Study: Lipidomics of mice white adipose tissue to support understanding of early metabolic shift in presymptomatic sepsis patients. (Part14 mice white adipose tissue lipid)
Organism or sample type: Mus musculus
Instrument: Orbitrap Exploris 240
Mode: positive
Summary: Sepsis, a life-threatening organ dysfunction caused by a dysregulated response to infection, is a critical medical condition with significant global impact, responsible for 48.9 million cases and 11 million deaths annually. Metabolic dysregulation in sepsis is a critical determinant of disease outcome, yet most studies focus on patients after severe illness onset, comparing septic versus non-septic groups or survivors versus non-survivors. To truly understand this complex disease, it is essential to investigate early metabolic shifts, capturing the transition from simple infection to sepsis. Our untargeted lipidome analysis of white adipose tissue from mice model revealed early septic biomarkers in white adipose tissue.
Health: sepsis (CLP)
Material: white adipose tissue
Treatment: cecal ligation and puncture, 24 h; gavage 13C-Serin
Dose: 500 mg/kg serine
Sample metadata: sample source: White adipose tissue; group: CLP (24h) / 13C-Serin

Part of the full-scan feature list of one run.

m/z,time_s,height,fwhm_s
426.431,326,6.8e5,5
593.158,327,1.6e6,5
698.274,327,1.5e6,5
608.489,327,2.1e6,7
912.197,327,1.0e6,6
636.520,327,9.9e5,6
613.444,327,6.9e5,5
500.467,328,4.0e6,5
706.481,328,2.8e6,6
626.536,328,2.3e6,10
684.454,328,1.8e6,5
664.551,328,1.6e6,7
611.365,328,1.0e6,5
522.449,328,8.7e5,5
752.580,329,1.7e6,6
648.520,329,1.0e6,7
784.586,329,7.8e5,7
672.520,329,7.8e5,6
594.473,329,6.6e5,8
688.527,330,2.6e6,28
544.473,330,1.2e6,9
620.489,330,9.9e5,7
383.331,330,7.4e5,7
559.433,330,7.2e5,9
592.457,330,1.4e6,7
237.185,330,7.8e5,6
837.620,330,6.9e5,7
690.567,331,7.1e5,6
449.399,332,1.4e6,6
617.478,332,7.3e5,5
666.567,332,1.1e6,8
604.494,333,4.1e6,5
609.449,333,3.1e6,5
660.556,333,1.7e6,5
742.538,333,1.3e6,8
361.274,333,1.3e6,5
411.383,333,1.2e6,6
475.415,333,1.1e6,6
625.422,333,8.4e5,5
646.542,333,7.4e5,5
632.525,334,1.8e6,5
859.533,334,3.7e6,5
599.504,334,2.8e6,5
517.903,334,1.8e6,6
881.515,334,1.5e6,5
638.535,334,1.4e6,19
790.212,334,1.2e6,5
482.457,334,9.8e5,27
897.481,334,9.5e5,6
1034.798,334,8.0e5,5
762.180,335,4.1e6,5
814.596,335,1.5e6,6
583.476,335,1.2e6,6
818.240,335,8.3e5,5
575.371,335,7.9e5,7
572.487,335,7.6e5,5
554.442,336,4.9e6,6
559.397,336,1.1e6,7
459.381,336,1.1e6,7
776.557,336,1.8e6,9
454.426,336,9.8e5,18
423.383,337,8.3e5,10
714.542,338,2.5e6,27
644.465,338,2.4e6,11
765.561,338,1.6e6,14
425.399,338,1.1e6,12
716.519,338,9.8e5,7
712.527,338,4.5e6,19
698.536,339,1.7e6,5
383.352,339,1.4e6,6
675.460,339,1.3e6,5
716.464,339,1.3e6,7
726.570,340,2.5e6,5
341.305,340,2.2e6,5
465.355,340,2.0e6,5
570.474,340,1.8e6,7
443.373,340,1.2e6,6
481.329,340,9.1e5,5
460.401,340,6.7e5,7
466.426,340,2.6e6,7
211.206,340,1.8e6,7
752.520,340,1.2e6,7
471.381,340,1.0e6,5
544.473,340,7.8e5,5
752.581,340,7.6e5,7
522.488,341,1.5e6,6
485.397,341,1.4e6,5
469.389,341,8.2e5,11
630.509,341,7.4e5,5
634.504,341,7.0e5,9
508.473,342,3.0e6,6
536.504,342,2.9e6,5
706.537,342,1.9e6,7
912.197,342,1.5e6,7
492.441,342,1.4e6,8
486.416,342,1.2e6,12
700.527,342,1.1e6,9
491.371,342,8.5e5,11
677.561,342,1.3e6,6
381.336,342,1.2e6,10
774.567,342,9.6e5,6
676.524,342,9.2e5,15
520.472,342,6.6e5,10
367.336,343,3.6e6,5
656.465,343,1.0e6,5
818.569,344,1.3e6,6
479.446,344,1.1e6,5
743.574,344,1.0e6,5
411.383,344,8.3e5,7
726.538,344,7.4e5,6
519.438,344,7.2e5,6
885.549,344,5.6e6,5
625.520,344,3.6e6,7
514.447,344,1.0e6,9
928.591,344,8.4e5,4
367.321,344,7.8e5,13
720.496,345,2.9e6,10
762.506,345,2.7e6,6
856.585,345,1.9e6,6
907.531,345,1.8e6,6
852.557,345,1.4e6,8
698.499,345,1.3e6,5
923.497,345,1.0e6,6
742.538,345,4.3e6,7
608.489,345,4.2e6,5
664.551,345,2.6e6,5
750.544,345,1.1e6,12
596.489,346,6.1e6,5
610.504,346,5.6e6,7
742.245,346,1.8e6,6
594.473,346,8.9e5,6
812.522,346,8.5e5,7
475.415,346,7.2e5,11
686.511,346,7.0e5,9
575.371,347,5.1e6,6
636.520,347,2.1e6,7
802.536,347,1.4e6,6
299.222,347,7.0e5,6
721.499,347,1.5e6,10
836.199,347,1.1e6,5
784.524,347,7.8e5,6
437.399,349,9.6e5,25
433.404,349,9.2e5,14
463.415,349,1.7e6,10
442.426,350,6.5e5,8
508.473,351,3.7e6,7
536.504,351,2.3e6,8
485.397,351,1.9e6,7
968.260,351,1.1e6,6
225.221,351,1.1e6,9
969.261,351,1.1e6,6
732.497,351,1.0e6,9
940.228,351,9.6e5,6
501.371,351,8.1e5,8
629.476,351,7.4e5,7
764.582,352,2.7e6,13
912.197,352,2.3e6,7
522.488,352,1.6e6,8
570.474,353,9.8e5,7
480.441,353,4.3e6,6
682.481,353,4.1e6,7
626.535,353,1.2e6,10
487.376,353,7.9e5,5
653.477,353,6.7e5,8
689.560,354,4.5e6,7
405.373,354,2.5e6,6
765.588,354,1.3e6,13
648.520,354,1.1e6,7
510.452,354,1.1e6,5
672.518,354,1.0e6,10
772.549,354,9.6e5,7
482.422,354,8.3e5,5
840.611,354,7.8e5,14
538.483,355,8.6e5,6
702.540,355,8.0e5,10
652.551,355,2.2e6,10
601.444,355,1.2e6,7
670.480,356,2.7e6,5
325.237,356,8.3e5,5
517.903,356,6.7e5,7
596.489,357,3.3e6,6
459.420,357,1.1e6,10
514.483,357,5.7e6,6
556.530,357,4.7e6,7
535.412,357,4.3e6,7
497.457,357,3.7e6,6
461.436,357,2.6e6,6
451.415,357,1.0e6,6
1015.888,357,9.4e5,5
555.509,357,8.7e5,7
662.512,358,4.9e6,8
792.554,358,3.9e6,7
540.499,358,1.1e6,5
368.389,358,6.8e5,6
869.554,359,7.4e5,6
670.506,359,6.2e6,5
675.460,359,2.3e6,6
726.567,360,3.2e6,5
762.180,360,2.9e6,6
752.559,360,2.9e6,8
698.536,360,2.0e6,6
691.433,360,1.0e6,5
758.560,361,4.9e6,9
788.560,361,2.3e6,18
593.158,361,1.0e6,5
463.415,362,1.9e6,11
692.522,362,1.7e6,8
445.404,362,8.8e5,10
674.536,364,3.2e6,5
678.567,364,2.9e6,6
650.536,364,2.5e6,6
664.554,364,7.3e5,5
622.504,364,3.9e6,7
702.570,364,3.5e6,6
627.460,364,1.2e6,7
503.371,364,7.4e5,8
498.416,364,7.2e5,10
651.460,365,2.1e6,5
667.434,365,9.6e5,5
670.480,366,3.5e6,8
508.472,366,1.7e6,8
522.488,366,1.5e6,7
536.504,366,1.4e6,9
485.397,366,1.0e6,6
225.221,366,9.3e5,6
581.460,366,6.9e5,8
480.441,367,2.8e6,6
499.413,367,1.1e6,8
598.503,367,1.0e6,20
802.536,367,8.8e5,8
686.186,367,8.3e5,6
702.214,368,2.4e6,7
856.585,368,1.6e6,8
685.186,368,1.1e6,6
828.552,368,1.0e6,7
687.185,368,7.2e5,7
788.521,368,3.0e6,7
477.430,368,2.4e6,8
580.457,368,1.9e6,7
784.583,368,1.4e6,8
704.212,368,1.2e6,7
426.322,368,6.9e5,5
631.493,369,1.1e6,5
851.634,370,1.0e6,6
877.262,370,7.3e5,8
818.569,370,1.2e6,8
891.278,370,1.2e6,8
645.449,370,7.6e5,6
596.489,371,5.0e6,12
892.300,371,3.7e6,7
832.585,371,2.7e6,9
871.180,371,2.6e6,6
815.214,371,2.5e6,5
652.551,371,2.3e6,8
851.145,371,1.9e6,6
680.582,371,1.8e6,8
629.475,371,1.7e6,6
601.444,371,1.4e6,6
299.062,371,1.2e6,7
857.203,371,1.1e6,6
203.086,371,1.1e6,8
658.480,371,9.9e5,7
325.237,371,8.0e5,5
734.571,372,3.1e6,10
738.507,372,2.9e6,6
851.360,372,1.9e6,6
355.070,372,1.4e6,7
856.209,372,9.9e5,4
359.029,372,8.5e5,6
864.267,372,7.0e5,6
774.564,372,2.1e6,8
851.166,372,1.8e6,6
764.519,372,9.5e5,8
433.365,372,6.5e5,10
411.383,373,2.4e6,7
883.280,373,9.8e5,7
752.520,373,9.4e5,8
878.575,374,7.9e5,7
760.524,374,1.1e6,6
612.519,374,6.6e5,8
793.586,375,6.8e5,6
672.520,376,9.8e5,6
611.508,376,8.9e5,9
573.413,376,4.6e6,8
589.387,377,3.6e6,7
742.479,377,1.6e6,7
634.504,377,1.1e6,6
529.498,377,7.5e5,6
626.216,377,2.7e6,6
582.473,377,2.1e6,5
1439.982,377,6.4e5,5
708.497,378,1.8e6,10
461.435,378,1.0e6,6
653.476,378,7.1e5,20
648.520,379,2.8e6,8
610.505,379,2.2e6,10
449.399,379,1.3e6,6
479.446,379,6.8e5,8
595.137,379,2.5e6,6
685.187,380,3.1e6,6
435.382,380,1.1e6,6
744.261,380,8.3e5,8
395.388,381,3.6e6,6
730.246,381,1.7e6,6
413.400,381,1.3e6,6
778.535,381,1.4e6,9
723.143,381,6.9e5,6
776.559,382,7.9e5,10
890.575,383,1.7e6,6
836.199,383,1.5e6,6
804.552,383,8.2e5,8
484.473,383,7.0e5,6
433.365,383,1.6e6,6
470.457,383,6.7e5,7
754.562,384,5.7e6,7
650.536,384,3.2e6,8
563.465,384,9.2e5,7
643.433,384,9.1e5,6
456.441,384,8.9e5,7
845.554,384,8.1e5,7
678.567,385,4.9e6,7
627.460,385,2.4e6,6
726.532,385,1.2e6,7
450.431,385,1.1e6,6
788.521,385,1.0e6,7
601.444,385,7.5e5,7
544.472,385,5.3e6,7
600.535,385,3.9e6,6
255.195,385,3.8e6,7
237.185,385,2.7e6,7
572.504,385,2.5e6,6
549.429,386,1.4e6,5
586.519,386,1.1e6,5
664.555,386,1.1e6,8
526.483,387,5.5e6,7
548.465,387,3.1e6,7
483.405,387,1.1e6,12
599.572,387,9.6e5,5
702.568,387,4.4e6,5
674.536,387,3.0e6,5
381.336,387,2.7e6,10
651.460,387,2.3e6,7
652.551,387,1.9e6,11
500.433,387,1.9e6,9
714.506,387,1.2e6,8
494.431,387,9.7e5,6
667.434,387,8.6e5,7
542.478,387,7.8e5,9
528.462,388,1.3e6,8
735.572,388,8.2e5,8
538.483,389,2.3e6,5
620.465,389,5.2e6,8
493.425,389,3.0e6,7
510.452,389,2.2e6,7
680.582,389,2.1e6,7
626.216,389,2.0e6,9
670.481,389,2.0e6,8
505.387,389,1.7e6,12
566.514,389,1.6e6,6
515.407,389,1.5e6,6
692.582,389,1.1e6,7
552.498,389,8.0e5,6
433.404,389,7.6e5,7
521.360,389,7.5e5,10
856.585,389,6.7e5,7
437.399,390,2.3e6,13
666.567,390,1.0e6,9
459.381,390,7.4e5,11
510.488,390,6.5e5,7
643.490,391,9.4e5,6
482.457,392,7.0e5,10
520.472,392,2.4e6,6
535.484,393,8.7e5,6
271.190,393,8.1e5,6
515.386,394,5.7e6,6
239.237,394,1.9e6,7
745.262,394,1.8e6,8
975.835,394,7.6e5,4
632.526,394,6.5e5,9
257.247,394,2.0e6,7
221.190,394,1.8e6,7
758.277,394,8.7e5,8
584.524,394,7.4e5,9
744.261,395,2.3e6,8
723.143,395,2.2e6,7
833.589,395,2.2e6,14
707.169,395,2.0e6,7
561.449,395,1.4e6,6
612.556,395,7.8e5,8
667.176,396,4.2e6,7
685.187,396,2.2e6,7
533.454,396,8.6e5,10
556.493,396,8.3e5,15
563.074,396,7.9e5,5
341.269,396,7.0e5,9
461.435,396,1.9e6,7
684.523,396,1.5e6,7
313.274,396,1.0e6,7
651.145,396,9.0e5,7
728.230,396,8.0e5,6
